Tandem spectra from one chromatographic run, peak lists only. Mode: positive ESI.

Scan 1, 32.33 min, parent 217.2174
1) (175.2131,100)
2) (193.1477,64)
3) (174.9850,21)

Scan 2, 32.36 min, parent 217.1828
1) (176.0808,100)

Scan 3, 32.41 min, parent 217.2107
1) (144.1474,100)
2) (189.2706,43)
3) (104.0485,23)

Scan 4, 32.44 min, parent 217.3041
1) (160.1483,100)
2) (171.2108,83)
3) (193.9911,18)

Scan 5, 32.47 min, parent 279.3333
1) (219.1002,100)
2) (149.1202,37)
3) (201.0985,26)
4) (205.1771,21)
5) (223.2420,6)
6) (264.1483,5)
7) (243.1483,5)
8) (261.3037,5)

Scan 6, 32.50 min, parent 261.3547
1) (243.0547,100)
2) (215.1580,83)
3) (201.1317,76)
4) (211.1796,35)
5) (153.0541,26)
6) (173.0934,20)
7) (225.1795,17)
8) (243.2426,16)
9) (244.1478,14)
10) (172.8749,11)
11) (197.0852,11)
12) (171.2107,8)

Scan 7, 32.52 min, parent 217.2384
1) (192.6482,100)
2) (160.3357,55)

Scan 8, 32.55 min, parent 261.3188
1) (243.1334,100)
2) (215.1136,70)
3) (201.1643,31)
4) (129.0856,27)
5) (203.0768,26)
6) (213.1800,22)
7) (161.1170,19)
8) (233.0273,17)
9) (225.2008,15)
10) (199.2419,12)
11) (197.1794,9)
12) (203.2336,9)
13) (215.2217,7)
14) (242.2730,7)
15) (233.1693,7)

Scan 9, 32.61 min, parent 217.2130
1) (176.0228,100)
2) (174.9884,54)
3) (152.1450,52)

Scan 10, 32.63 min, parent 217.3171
1) (175.8766,100)
2) (201.2107,64)
3) (132.1161,51)
4) (130.1159,34)
5) (173.0836,16)

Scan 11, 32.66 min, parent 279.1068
1) (219.1199,100)
2) (149.0875,70)
3) (205.1300,35)
4) (201.2120,15)
5) (237.1526,7)

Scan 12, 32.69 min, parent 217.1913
1) (175.0711,100)
2) (193.1172,40)
3) (198.1473,15)
4) (159.0204,8)

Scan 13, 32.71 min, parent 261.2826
1) (243.1227,100)
2) (201.0858,67)
3) (215.2442,59)
4) (214.2111,51)
5) (173.1816,28)
6) (219.1795,27)
7) (218.2420,23)
8) (133.0544,22)
9) (199.0538,14)
10) (197.1482,13)
11) (193.9601,11)

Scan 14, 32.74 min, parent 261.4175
1) (243.2106,100)
2) (225.1794,36)
3) (215.1292,23)
4) (201.1436,20)
5) (206.0858,15)
6) (187.2106,14)
7) (143.1796,12)
8) (197.2419,10)
9) (173.0862,9)
10) (219.1169,8)
11) (191.1786,4)

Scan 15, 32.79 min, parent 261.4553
1) (243.1238,100)
2) (215.1315,40)
3) (165.1793,15)
4) (233.2107,14)
5) (197.1169,12)
6) (234.0856,9)
7) (225.2418,8)
8) (199.1775,7)
9) (140.1477,6)

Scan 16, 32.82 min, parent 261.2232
1) (215.2069,100)
2) (243.1292,66)
3) (242.1796,17)
4) (201.2415,16)
5) (216.2419,16)
6) (173.1165,12)
7) (217.1793,9)
8) (203.1481,8)

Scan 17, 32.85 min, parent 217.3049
1) (149.0231,100)
2) (91.0852,89)
3) (170.2098,77)
4) (81.1144,43)

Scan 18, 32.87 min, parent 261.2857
1) (243.2331,100)
2) (215.1807,77)
3) (225.1846,74)
4) (201.1794,36)
5) (217.1485,29)
6) (219.0860,16)
7) (242.2110,15)
8) (158.0859,14)
9) (199.0845,11)

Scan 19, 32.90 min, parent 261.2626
1) (215.2092,100)
2) (243.1269,48)
3) (202.2107,35)
4) (173.1482,13)
5) (183.1789,6)

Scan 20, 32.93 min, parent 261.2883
1) (243.1513,100)
2) (201.0545,35)
3) (243.3046,31)
4) (244.1721,30)
5) (215.1100,20)
6) (129.8700,15)
7) (219.2102,5)

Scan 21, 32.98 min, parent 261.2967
1) (243.1703,100)
2) (215.1806,69)
3) (220.0229,51)
4) (189.1885,43)
5) (217.1795,19)
6) (187.9911,18)
7) (201.2428,18)
8) (218.8362,15)
9) (199.1793,11)
10) (173.0843,9)
11) (187.1462,6)

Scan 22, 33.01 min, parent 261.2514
1) (155.1795,100)
2) (187.1795,98)
3) (243.0780,97)
4) (215.2131,32)
5) (166.1796,26)
6) (229.1170,14)
7) (214.9922,10)

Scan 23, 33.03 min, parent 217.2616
1) (81.0236,100)
2) (174.9234,73)
3) (176.9291,56)
4) (149.0853,17)

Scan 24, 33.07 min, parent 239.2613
1) (195.2343,100)
2) (177.1169,74)
3) (203.0856,53)
4) (221.1793,49)
5) (186.0203,12)

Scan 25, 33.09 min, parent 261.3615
1) (243.1871,100)
2) (215.1514,94)
3) (201.1480,38)
4) (173.1396,34)
5) (197.1982,34)
6) (187.1795,27)
7) (199.2092,8)
8) (135.1163,7)
9) (145.1480,5)

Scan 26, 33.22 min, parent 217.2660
1) (176.0232,100)
2) (81.1367,4)

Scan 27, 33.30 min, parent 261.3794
1) (243.1567,100)
2) (215.0872,25)
3) (151.1169,7)
4) (244.2107,6)
5) (225.0235,5)
6) (201.2100,4)
7) (200.8040,4)
8) (197.0535,4)

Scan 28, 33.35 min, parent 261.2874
1) (243.1127,100)
2) (175.1171,59)
3) (215.1542,58)
4) (197.1931,44)
5) (233.1483,29)
6) (217.2105,26)
7) (250.0855,26)
8) (201.1791,22)

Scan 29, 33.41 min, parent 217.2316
1) (176.0435,100)
2) (199.1794,64)
3) (177.0540,52)

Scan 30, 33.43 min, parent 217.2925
1) (148.0546,100)
2) (81.1695,83)

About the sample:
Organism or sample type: Chlosyne lacinia
Preparation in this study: Freeze-dried samples extracted with MeOH:H2O 7:3 with hydrocortisone internal standard; C18 column, water/acetonitrile with 0.1% formic acid gradient; Bruker amaZon SL ion trap, positive mode.
Sample: material: pupae; extract: methanol:water 7:3; method: positive mode, ion trap
Study: C.lacinia e T. diversifolia
Tags: LC-MS, Chlosyne lacinia, Tithonia diversifolia
MassIVE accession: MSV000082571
